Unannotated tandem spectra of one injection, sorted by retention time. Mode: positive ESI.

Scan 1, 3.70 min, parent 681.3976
87.045 12
89.058 45
125.088 12
133.087 100
166.089 10
169.105 10
177.112 17
188.099 24
210.113 19
221.139 25
232.128 15
243.150 21
254.139 16
265.163 18
276.159 22
397.248 10
677.864 14
678.355 11
678.416 15
678.930 12
679.391 17
681.399 26

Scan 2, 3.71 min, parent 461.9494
80.053 15
87.042 14
89.058 100
102.067 32
124.079 36
131.068 4
133.085 88
134.091 4
144.075 11
146.093 9
155.099 44
166.087 6
168.108 6
175.094 10
177.112 66
179.129 5
188.103 7
199.125 12
221.137 23
240.791 4
415.250 6
459.225 7

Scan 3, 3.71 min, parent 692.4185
87.043 12
89.058 67
103.038 12
124.081 12
131.072 11
133.085 100
144.081 13
155.101 21
177.112 50
193.051 9
199.133 22
221.139 53
243.152 28
265.165 22
267.182 9
309.189 12
356.227 10
513.980 10
682.414 11
689.397 12
689.908 31
690.419 14

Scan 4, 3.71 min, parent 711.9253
80.051 7
89.058 47
102.065 9
131.083 11
133.084 47
134.088 8
144.076 9
177.111 15
193.054 10
232.126 8
284.143 8
298.166 8
342.193 9
523.291 11
547.590 7
692.434 8
700.949 14
703.405 28
703.911 29
709.447 37
709.952 23
711.927 100

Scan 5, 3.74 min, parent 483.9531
80.052 9
89.058 100
102.067 28
124.079 11
133.085 99
144.074 16
146.093 11
166.092 28
168.104 12
175.097 7
177.112 39
188.103 15
193.111 8
199.129 15
210.120 13
215.132 10
221.137 15
254.143 10
309.188 9
393.209 7
421.242 8
481.258 14

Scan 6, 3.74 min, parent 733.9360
89.057 36
133.087 49
134.086 10
141.073 10
144.076 15
177.112 12
250.107 62
291.169 12
343.165 51
425.176 16
447.175 21
447.211 11
589.294 10
591.309 10
612.250 13
722.940 11
725.421 10
725.929 18
731.462 43
731.957 23
732.385 13
733.939 100

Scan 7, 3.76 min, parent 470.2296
87.040 6
89.058 12
130.065 5
133.082 16
166.090 8
177.112 6
213.101 6
215.126 22
221.140 6
227.120 5
261.101 6
266.115 5
267.111 5
284.129 6
285.124 5
317.147 9
327.141 5
334.159 5
345.147 100
346.151 30
441.181 5
470.227 41

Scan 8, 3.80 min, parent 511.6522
87.042 11
89.058 72
102.066 18
124.079 42
131.067 11
133.084 100
144.078 24
146.091 12
155.101 16
166.089 35
168.106 18
177.113 56
188.098 12
199.125 20
210.117 27
215.128 54
221.137 18
232.131 11
243.147 15
254.146 12
287.178 11
479.281 16

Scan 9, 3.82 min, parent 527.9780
80.053 9
89.059 100
103.040 15
124.079 21
133.085 96
136.922 10
144.078 22
146.095 41
155.101 25
166.088 22
168.108 28
175.094 9
177.112 74
188.103 25
199.130 19
210.114 11
215.129 15
221.138 19
243.147 14
254.142 16
412.281 9
430.295 29

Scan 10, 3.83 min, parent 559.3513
80.051 5
89.058 12
133.084 17
134.090 5
166.090 4
177.112 8
195.094 4
197.119 6
215.128 100
216.131 12
241.155 4
259.159 15
303.177 17
329.194 5
347.210 6
523.309 30
541.326 22
542.340 5
557.215 4
557.310 41
557.649 36
559.356 17

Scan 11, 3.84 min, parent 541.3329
80.055 53
89.058 99
102.068 17
103.037 14
124.081 32
133.085 100
146.093 13
155.099 14
177.112 40
188.104 10
197.118 9
199.135 15
210.123 10
215.126 66
216.132 20
221.139 40
265.166 14
276.160 9
309.184 8
324.173 10
523.322 15
538.303 14

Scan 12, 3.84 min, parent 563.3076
87.041 7
89.059 28
90.061 4
133.086 32
137.063 5
144.074 17
146.094 7
155.102 5
166.090 12
177.111 19
188.106 6
210.113 3
221.086 3
221.118 6
221.142 4
233.791 4
243.153 4
254.146 9
342.701 4
353.220 5
561.300 4
563.305 100

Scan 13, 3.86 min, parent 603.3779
89.057 13
125.095 8
133.085 8
134.090 3
177.113 6
179.101 2
197.116 4
215.128 100
216.131 11
241.141 4
259.154 20
260.153 3
303.178 14
347.205 7
391.234 2
419.221 3
435.253 3
567.339 18
568.354 6
585.347 19
586.355 7
603.380 22

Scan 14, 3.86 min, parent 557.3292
80.053 16
87.044 20
89.058 82
111.076 14
124.082 20
133.086 100
144.076 17
146.091 16
166.090 17
177.112 58
188.106 12
199.115 23
215.127 40
221.138 21
222.141 24
243.157 18
254.143 16
265.163 17
277.157 18
391.143 14
509.309 12
555.310 14

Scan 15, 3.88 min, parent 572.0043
89.059 100
102.068 13
113.061 13
117.088 14
124.081 23
133.085 98
134.087 15
146.092 12
155.100 26
166.091 28
168.109 17
175.098 14
177.114 76
188.101 28
199.124 31
210.119 13
221.136 18
232.133 16
257.817 15
265.174 15
272.829 18
570.308 26

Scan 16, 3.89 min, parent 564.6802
80.052 21
87.043 21
89.057 84
102.066 56
124.080 54
131.071 19
133.085 98
139.051 12
144.076 11
146.090 25
155.102 12
168.108 11
177.112 100
199.131 13
211.194 9
219.129 10
221.141 38
243.063 9
265.154 9
283.171 11
329.180 10
547.325 9

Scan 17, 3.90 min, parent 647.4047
87.040 2
89.058 8
125.095 2
133.084 11
177.111 7
197.117 8
215.128 100
216.132 13
241.141 4
259.152 18
265.163 2
303.179 15
347.205 8
391.235 2
463.245 4
523.308 3
611.364 11
612.367 6
629.375 14
630.378 7
645.360 3
647.406 34

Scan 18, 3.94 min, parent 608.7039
80.051 11
89.059 48
102.068 28
124.079 26
133.085 79
134.088 18
146.093 8
155.100 22
166.092 14
168.108 12
177.111 55
178.120 7
180.101 100
181.105 11
188.105 18
199.120 15
210.117 9
221.137 27
243.154 17
287.137 9
303.170 56
484.252 10

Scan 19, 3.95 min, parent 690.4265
89.056 5
125.097 3
133.085 6
171.105 3
177.111 5
197.117 7
215.127 87
216.130 10
217.137 2
223.167 2
241.144 3
259.152 11
260.156 3
285.169 4
303.185 9
304.182 3
347.207 10
348.214 2
655.391 8
656.395 3
673.398 16
690.429 100

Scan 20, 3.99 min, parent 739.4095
89.059 2
133.084 1
147.094 1
161.118 1
215.126 2
216.128 1
250.112 1
303.179 1
343.170 1
355.262 1
447.179 1
462.261 1
551.296 1
552.303 1
674.268 1
719.411 1
735.454 1
736.386 1
736.459 1
737.329 2
737.467 1
739.410 100

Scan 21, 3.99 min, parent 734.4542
89.058 21
133.085 9
153.091 6
215.129 90
216.123 9
220.031 4
241.137 10
259.159 8
297.168 4
303.177 11
304.180 7
425.198 5
452.080 4
464.218 4
548.154 4
635.436 4
674.090 4
699.425 15
700.400 6
717.403 9
717.444 10
734.458 100

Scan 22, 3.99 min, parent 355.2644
93.064 39
109.094 42
123.112 42
133.100 100
183.118 45
188.081 42
199.150 55
200.109 45
205.125 100
209.127 73
221.154 48
235.162 68
249.195 41
255.174 41
257.226 51
261.193 72
277.145 52
293.137 41
327.005 55
333.006 49
347.171 56
353.194 45

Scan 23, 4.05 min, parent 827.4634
87.041 2
129.109 2
131.093 2
133.086 2
199.129 3
215.127 10
340.223 3
395.253 2
437.270 2
448.198 2
455.150 2
463.270 2
639.354 4
736.396 2
788.494 3
807.483 2
823.385 2
823.468 3
823.521 8
824.528 4
825.532 3
827.463 100

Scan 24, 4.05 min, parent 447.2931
80.054 2
105.051 2
149.019 2
161.062 1
193.046 3
210.119 2
215.104 2
216.121 3
232.125 2
259.116 2
298.247 2
308.115 2
328.193 2
339.189 2
386.095 2
427.243 3
428.253 3
429.109 3
444.680 2
445.214 2
445.259 3
447.295 100

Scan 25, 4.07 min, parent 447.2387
89.054 14
125.093 7
133.088 6
151.038 6
171.106 6
177.111 9
207.101 6
215.128 19
216.133 6
229.969 6
237.081 8
251.136 7
295.165 6
313.254 6
339.693 9
357.325 6
383.214 6
413.189 6
429.312 7
444.304 6
444.740 13
447.240 100

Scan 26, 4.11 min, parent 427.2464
86.098 8
89.058 7
91.054 7
117.088 7
121.073 7
135.114 6
143.087 10
161.139 7
199.118 7
213.165 10
263.072 6
319.144 7
334.196 7
357.134 6
367.173 9
379.219 6
389.719 8
390.271 8
393.223 8
405.451 9
407.269 6
427.246 100

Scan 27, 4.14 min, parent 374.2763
81.066 5
109.100 6
121.099 7
143.086 7
145.096 6
157.100 7
159.117 5
187.143 5
199.148 6
201.161 6
213.159 10
215.178 5
247.172 5
301.210 7
309.256 31
310.259 7
319.246 6
337.256 13
338.258 6
355.262 100
356.262 21
374.273 11

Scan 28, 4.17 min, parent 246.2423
81.067 8
100.075 12
106.085 7
124.087 5
127.074 7
158.069 8
162.874 10
187.181 6
201.866 6
228.226 13
231.097 8
240.026 10
246.244 100

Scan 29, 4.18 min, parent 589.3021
81.067 7
133.084 6
309.190 6
331.165 9
332.170 6
333.179 17
334.192 6
343.162 16
344.196 6
346.193 27
347.198 16
392.203 14
405.196 10
406.213 9
407.212 8
421.247 10
463.222 7
464.216 38
465.227 56
466.233 7
587.283 17
589.305 100

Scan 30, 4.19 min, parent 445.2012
111.112 13
117.063 8
119.086 9
142.938 100
143.111 11
144.117 10
191.148 8
193.050 9
236.829 8
237.079 23
240.149 10
247.105 8
304.864 8
309.928 12
341.078 11
359.082 10
370.253 8
385.094 16
425.233 10
429.113 33
442.243 9
445.198 29

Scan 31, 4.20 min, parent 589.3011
177.105 10
197.107 8
210.114 13
318.150 8
333.183 36
346.191 26
347.194 11
348.216 17
392.205 10
405.202 10
406.211 21
407.213 8
421.233 18
422.236 10
450.189 8
462.215 12
463.222 10
464.218 70
465.225 58
466.227 29
587.296 13
589.305 100

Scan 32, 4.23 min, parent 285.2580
81.067 10
83.083 5
94.002 5
95.082 13
109.101 14
121.100 8
133.103 5
135.109 5
147.121 8
158.962 6
161.131 16
162.905 5
163.149 5
175.148 9
189.075 7
189.162 24
203.152 5
203.177 13
205.187 5
241.093 6
267.931 6
285.259 100

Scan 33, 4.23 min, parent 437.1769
121.103 10
123.068 10
133.101 14
133.113 15
157.105 12
159.081 10
177.154 9
179.147 9
183.139 20
187.148 13
192.187 8
227.198 10
235.130 28
236.138 9
254.149 10
281.246 9
283.204 12
328.057 10
381.279 9
383.293 10
402.311 17
437.180 100

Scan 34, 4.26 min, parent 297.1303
84.080 5
95.084 4
115.037 6
133.099 8
135.043 3
136.921 4
138.103 6
158.987 3
182.094 6
197.105 4
215.129 9
217.192 4
227.099 5
237.110 13
255.026 4
264.167 4
279.229 4
295.187 3
297.133 100

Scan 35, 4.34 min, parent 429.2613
118.072 3
171.102 3
173.117 3
186.093 3
187.146 3
199.150 4
209.055 4
221.142 3
285.178 3
292.224 4
307.150 3
311.204 4
317.229 2
353.240 5
372.246 3
391.272 4
393.289 3
426.755 3
427.047 3
427.197 12
427.235 7
429.263 100

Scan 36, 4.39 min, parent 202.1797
156.938 4
169.118 5
174.185 100
175.175 8
177.951 4
184.175 25
202.182 79

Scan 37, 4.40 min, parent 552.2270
89.059 7
133.083 9
145.022 5
146.094 5
177.115 6
357.275 7
379.121 8
395.227 48
396.225 6
411.204 6
413.234 33
414.237 7
493.193 18
495.195 6
511.151 7
511.208 22
512.212 21
513.210 10
529.216 100
530.216 36
531.208 14
549.375 5

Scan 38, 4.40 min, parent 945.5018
161.134 2
169.085 2
169.110 2
175.149 6
189.167 3
205.159 4
207.135 3
243.212 3
247.171 3
263.197 3
339.265 7
340.271 3
357.278 100
358.280 20
375.291 19
749.567 6
750.575 3
767.593 3
785.599 3
847.540 5
865.540 4
866.562 4

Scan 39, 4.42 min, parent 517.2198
81.069 13
142.936 100
159.110 10
217.038 9
225.161 16
233.077 11
252.150 9
261.127 13
263.146 10
283.171 9
352.146 9
359.677 10
397.263 9
433.905 9
441.203 14
447.296 13
455.749 9
475.069 10
514.236 23
514.432 9
515.231 22
517.215 87

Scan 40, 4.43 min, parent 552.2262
177.113 10
219.070 10
299.138 7
325.904 7
357.272 6
395.228 52
396.234 12
413.237 50
414.244 22
431.243 14
493.194 18
494.194 11
511.204 34
512.219 17
523.771 7
525.548 7
529.213 100
530.223 27
531.220 11
547.227 13
549.303 7
549.366 12

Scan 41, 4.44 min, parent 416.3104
76.037 68
81.072 8
85.064 10
121.874 10
137.055 9
158.084 7
161.134 8
171.113 7
175.142 7
181.064 8
195.129 9
203.178 10
229.189 11
267.217 10
283.145 8
289.161 7
323.271 17
341.248 11
357.277 8
390.039 7
414.220 9
416.317 100

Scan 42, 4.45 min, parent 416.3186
109.102 7
131.087 7
133.100 21
137.092 7
147.120 14
161.136 8
168.088 8
171.119 7
173.131 11
184.121 7
185.133 7
199.141 7
210.121 10
251.185 8
283.074 9
323.270 44
341.283 26
342.283 10
351.658 8
361.282 9
398.321 17
416.313 100

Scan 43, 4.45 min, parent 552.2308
177.111 7
335.036 6
368.102 5
395.173 6
395.224 32
396.231 8
397.237 5
413.234 44
414.235 12
431.245 8
493.140 7
493.199 20
494.191 8
499.599 5
511.205 36
512.204 10
513.206 5
529.215 100
530.223 27
531.213 13
532.224 5
547.230 7

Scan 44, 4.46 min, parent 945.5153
161.131 2
175.147 3
195.136 3
215.180 2
229.196 2
247.169 4
321.258 2
339.271 5
357.279 100
358.284 22
359.283 3
375.289 11
376.289 4
470.287 4
473.311 2
749.562 4
750.575 3
767.582 3
847.547 5
848.554 3
865.552 2
866.554 3

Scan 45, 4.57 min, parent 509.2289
89.057 12
115.973 15
127.108 11
140.119 13
171.112 11
175.071 12
177.120 21
195.151 13
196.167 13
201.083 13
252.736 11
256.103 11
273.123 16
286.171 12
287.123 14
287.147 19
301.160 19
306.111 11
355.223 12
371.083 12
439.189 12
509.225 100

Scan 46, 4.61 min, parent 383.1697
107.053 3
107.083 3
119.086 5
120.120 3
121.101 21
122.103 5
135.116 6
136.119 3
143.083 3
151.113 4
161.127 5
179.144 3
183.107 3
201.125 3
262.155 4
290.127 3
321.170 23
323.143 4
323.178 4
381.120 4
381.188 100
383.169 56

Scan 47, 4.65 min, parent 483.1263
89.061 9
94.072 11
134.073 13
151.090 9
177.113 9
190.124 10
199.146 9
231.109 9
303.089 10
340.268 9
363.189 9
365.321 12
400.174 13
411.163 11
421.194 20
439.153 14
442.800 15
444.326 10
445.837 10
481.206 25
481.268 25
483.129 100

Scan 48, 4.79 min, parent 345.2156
284.204 2
285.199 4
343.209 100
345.219 13

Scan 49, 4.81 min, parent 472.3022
81.066 4
89.060 2
119.084 2
121.092 2
147.113 4
161.129 2
169.101 3
205.096 2
209.121 2
234.126 3
290.177 2
349.156 3
362.178 3
387.274 2
398.273 4
399.327 3
409.192 3
454.308 7
469.213 2
469.286 5
470.203 7
472.305 100

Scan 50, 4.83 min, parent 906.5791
125.062 6
155.071 7
173.099 6
211.121 6
211.149 9
228.986 6
322.274 9
339.266 30
340.279 12
341.272 8
414.296 100
415.307 37
416.311 6
432.309 36
433.310 16
449.186 6
450.319 87
451.329 47
467.181 6
471.175 6
583.258 6
625.831 6

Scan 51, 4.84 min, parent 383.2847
171.138 100
172.140 15
365.252 9

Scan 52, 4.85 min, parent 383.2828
171.137 100
172.139 9
365.254 14
366.255 4

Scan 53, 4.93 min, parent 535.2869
149.138 5
159.106 4
175.151 4
182.042 6
236.161 4
277.179 7
284.155 4
357.267 6
360.918 5
397.228 5
439.261 4
464.808 5
477.186 7
496.229 4
499.235 4
505.221 4
505.299 4
513.217 14
532.303 7
533.300 13
533.366 6
535.288 100

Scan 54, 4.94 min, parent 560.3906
89.058 5
133.086 5
171.138 100
172.141 12
177.113 4
419.228 3
541.356 22
542.362 6
558.385 45
560.387 4

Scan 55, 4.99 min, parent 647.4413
89.058 9
133.084 8
171.138 100
172.141 8
177.109 3
215.166 3
585.387 2
629.406 11
630.414 4
647.441 17

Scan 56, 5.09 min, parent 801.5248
391.282 4
408.304 2
411.251 100
412.255 28
413.267 31
414.270 6
799.512 5
801.531 6

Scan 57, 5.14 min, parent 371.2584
117.033 16
123.115 13
145.028 27
145.102 58
147.115 50
161.059 26
165.127 14
175.070 15
177.054 100
178.058 22
213.166 22
241.155 17
253.086 28
283.199 14
307.243 13
325.249 64
326.253 16
353.249 25
354.255 22
355.267 14
369.131 40
371.261 87

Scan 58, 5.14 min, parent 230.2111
84.044 4
95.048 4
107.084 3
123.062 2
139.073 3
179.817 5
193.153 4
201.119 6
202.213 18
203.216 2
204.902 3
212.198 10
213.248 4
230.213 100

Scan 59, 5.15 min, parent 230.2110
83.085 10
85.098 5
105.077 9
124.084 9
143.191 7
165.165 5
184.201 5
198.184 5
202.188 5
202.220 55
212.196 12
230.212 100

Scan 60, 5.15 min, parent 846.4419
103.036 4
119.084 57
120.087 6
129.053 6
131.085 5
135.080 26
136.085 3
147.064 9
281.139 17
282.142 3
287.178 3
415.052 3
415.211 100
416.213 30
417.210 5
432.237 39
433.246 13
437.192 56
438.195 5
668.734 3
747.442 3
844.382 5

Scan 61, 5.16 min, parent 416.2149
107.083 2
111.043 2
119.084 100
120.088 15
133.061 4
135.079 20

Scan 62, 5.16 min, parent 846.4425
108.035 4
113.057 4
117.070 3
119.084 53
120.086 6
135.078 14
176.109 3
249.128 3
281.142 7
282.137 5
292.188 3
415.210 100
416.215 46
417.213 6
432.237 15
433.241 7
437.196 36
440.080 3
525.246 3
656.511 4
745.491 6
843.535 4

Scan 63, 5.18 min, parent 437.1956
115.054 4
142.990 5
146.063 4
154.985 5
155.070 4
170.101 4
173.087 5
217.115 5
231.073 6
279.116 4
319.187 5
366.164 7
391.135 7
405.173 8
412.136 5
418.299 5
425.118 5
430.194 4
432.148 6
434.209 5
434.331 5
437.194 100

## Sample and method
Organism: Homo sapiens
MS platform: maXis impact HD
Preparation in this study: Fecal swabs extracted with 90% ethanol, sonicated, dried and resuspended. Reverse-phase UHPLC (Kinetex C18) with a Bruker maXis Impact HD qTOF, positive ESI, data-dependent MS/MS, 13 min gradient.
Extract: 90% ethanol-water
Material: stool (fecal swab)
Method: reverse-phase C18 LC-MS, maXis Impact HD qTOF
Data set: American Gut Phase 1 - Metabolomics
